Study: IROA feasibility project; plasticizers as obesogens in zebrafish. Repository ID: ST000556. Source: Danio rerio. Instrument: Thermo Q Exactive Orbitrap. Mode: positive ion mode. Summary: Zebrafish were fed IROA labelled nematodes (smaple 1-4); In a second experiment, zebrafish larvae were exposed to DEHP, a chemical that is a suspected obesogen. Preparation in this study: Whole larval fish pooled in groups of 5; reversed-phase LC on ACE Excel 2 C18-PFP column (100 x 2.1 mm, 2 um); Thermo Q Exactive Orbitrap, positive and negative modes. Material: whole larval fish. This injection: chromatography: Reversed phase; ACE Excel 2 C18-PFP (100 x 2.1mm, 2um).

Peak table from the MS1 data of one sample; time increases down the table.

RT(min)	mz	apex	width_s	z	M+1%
1.39	273.154	1.8e5	3	-	-
1.39	256.129	4.9e4	4	-	-
1.39	244.129	2.1e5	4	-	-
1.40	116.510	6.5e4	4	-	-
1.40	213.018	8.8e4	3	-	-
1.40	255.029	6.2e4	4	-	-
1.40	227.011	4.7e4	3	-	-
1.41	125.516	3.1e5	3	-	-
1.41	130.050	1.6e5	3	1	7
1.41	195.029	1.0e5	3	2	18
1.41	232.012	1.0e5	3	-	-
1.41	190.002	9.5e4	4	-	-
1.41	137.525	9.2e4	3	-	-
1.41	146.029	7.6e4	5	-	-
1.41	116.034	7.6e4	4	-	-
1.41	88.039	1.4e5	5	-	-
1.41	134.520	7.6e4	3	-	-
1.41	229.118	5.5e4	4	-	-
1.43	167.041	3.2e5	3	2	15
1.43	136.062	8.8e4	4	-	-
1.43	124.097	8.7e4	3	-	-
1.43	155.016	5.8e4	3	-	-
1.44	333.074	1.9e5	4	1	14
1.44	144.038	1.4e5	4	-	-
1.44	107.070	9.4e4	3	-	-
1.44	246.043	7.7e4	4	1	11
1.44	291.117	7.4e4	4	1	12
1.44	325.088	3.4e5	3	1	12
1.45	153.053	1.7e5	3	-	-
1.45	197.115	6.1e4	4	-	-
1.46	190.013	2.5e5	5	1	5
1.47	150.078	1.0e5	3	1	7
1.49	173.092	5.2e4	4	-	-
1.49	82.026	1.1e5	179	-	-
1.49	260.072	5.7e4	3	2	25
1.50	90.020	6.6e4	37	-	-
1.54	130.098	9.9e4	3	-	-
1.57	333.074	2.6e5	4	1	16
1.57	167.041	1.4e5	3	-	-
1.57	266.073	1.2e5	3	1	11
1.57	155.016	9.1e4	3	-	-
1.57	124.063	3.4e5	3	1	6
1.57	246.043	1.1e5	3	1	10
1.58	329.080	6.0e4	4	1	15
1.58	142.041	2.3e5	4	-	-
1.58	146.092	1.7e5	3	1	7
1.62	148.019	8.1e4	56	-	-
1.62	115.039	1.7e5	3	1	5
1.62	324.059	4.9e4	3	-	-
1.63	129.055	7.7e4	3	-	-
1.64	113.060	1.7e5	5	-	-
1.68	125.032	1.4e5	3	-	-
1.68	88.076	1.2e5	22	-	-
1.68	118.123	6.0e4	5	-	-
1.68	103.050	1.3e5	5	-	-
1.70	162.076	7.4e4	3	-	-
1.70	89.071	6.0e4	4	-	-
1.70	371.036	6.8e4	4	-	-
1.71	223.522	3.2e5	4	2	18
1.71	190.143	3.4e5	5	1	12
1.72	214.517	2.0e5	4	2	13
1.72	222.504	5.7e4	4	2	17
1.74	120.536	6.0e4	3	-	-
1.74	123.026	6.0e4	3	-	-
1.75	143.539	7.9e4	3	-	-
1.75	155.031	5.6e4	4	-	-
1.75	100.023	4.8e4	4	-	-
1.75	232.012	4.8e4	3	-	-
1.75	152.031	3.0e5	3	-	-
1.75	331.159	2.6e5	3	1	5
1.75	134.534	2.3e5	3	-	-
1.75	323.143	1.1e5	3	1	27
1.75	84.044	8.1e4	5	-	-
1.75	109.029	7.8e4	3	-	-
1.75	111.531	6.1e4	3	-	-
1.77	170.032	1.2e5	4	-	-
1.77	252.988	1.2e5	3	-	-
1.77	191.017	7.8e4	3	-	-
1.77	162.024	5.9e4	3	-	-
1.78	185.030	2.7e5	3	-	-
1.78	270.998	1.5e5	3	-	-
1.78	142.025	5.0e4	3	-	-
1.79	364.065	1.7e5	4	1	12
1.80	381.142	4.8e4	4	-	-
1.80	129.055	5.4e4	4	-	-
1.80	147.065	5.4e4	3	-	-
1.82	361.182	1.8e5	3	1	16
1.82	290.134	5.3e4	4	-	-
1.82	203.018	4.7e4	2	-	-
1.83	149.024	9.6e4	6	-	-
1.83	137.015	7.4e4	3	-	-
1.83	237.000	5.8e4	4	-	-
1.83	139.518	4.1e5	4	-	-
1.83	125.018	3.5e5	4	-	-
1.83	283.007	2.9e5	4	-	-
1.83	293.999	2.8e5	4	1	6
1.83	116.024	2.4e5	3	-	-
1.83	317.051	1.7e5	2	-	-
1.83	237.010	1.4e5	2	-	-
1.83	435.047	1.4e5	3	-	-
